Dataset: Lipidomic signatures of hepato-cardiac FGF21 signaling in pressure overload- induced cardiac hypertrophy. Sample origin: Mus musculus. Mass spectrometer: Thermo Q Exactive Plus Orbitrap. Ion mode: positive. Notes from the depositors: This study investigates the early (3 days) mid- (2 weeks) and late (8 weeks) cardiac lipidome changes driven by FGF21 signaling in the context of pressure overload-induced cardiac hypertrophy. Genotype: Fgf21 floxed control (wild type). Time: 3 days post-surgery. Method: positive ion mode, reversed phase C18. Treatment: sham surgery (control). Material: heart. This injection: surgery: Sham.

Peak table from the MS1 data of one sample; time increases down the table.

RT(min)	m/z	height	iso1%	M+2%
14.67	577.5187	4.7e5	-	-
14.67	758.6688	4.4e5	-	-
14.67	684.6131	2.3e5	-	-
14.67	830.5693	1.0e5	-	-
14.67	339.2886	1.0e5	-	-
14.67	776.5591	8.6e4	-	-
14.67	392.2273	7.9e4	-	-
14.71	862.6920	2.1e5	-	-
14.71	502.4113	1.2e5	-	-
14.71	478.3009	1.1e5	-	-
14.71	246.2424	9.6e4	-	-
14.71	211.1327	9.1e4	-	-
14.71	348.2011	8.8e4	-	-
14.75	1438.9717	8.5e5	73	-
14.75	571.4716	6.5e5	-	-
14.75	964.7378	5.3e5	-	-
14.75	888.7069	5.2e5	-	-
14.75	1421.9458	4.5e5	89	-
14.75	898.7272	2.8e5	51	-
14.75	165.0909	9.6e4	-	-
14.78	621.4875	1.2e6	56	-
14.78	1462.9715	6.6e5	79	-
14.78	1445.9447	4.9e5	77	-
14.78	205.0854	4.8e5	-	-
14.78	595.4715	3.5e5	-	-
14.78	697.5185	3.2e5	-	-
14.78	1469.9446	2.2e5	108	-
14.78	816.6478	1.7e5	-	-
14.78	362.2165	1.7e5	-	-
14.78	556.4414	1.6e5	-	-
14.81	508.3490	1.3e6	-	-
14.81	169.0855	1.1e6	-	-
14.81	781.6137	1.1e6	-	-
14.81	388.2551	1.1e6	-	-
14.81	151.0750	9.6e5	-	-
14.81	590.4274	5.6e5	-	-
14.81	415.2112	5.5e5	-	-
14.81	369.3505	4.7e5	-	-
14.81	612.5572	4.4e5	-	-
14.81	884.7154	2.7e5	-	-
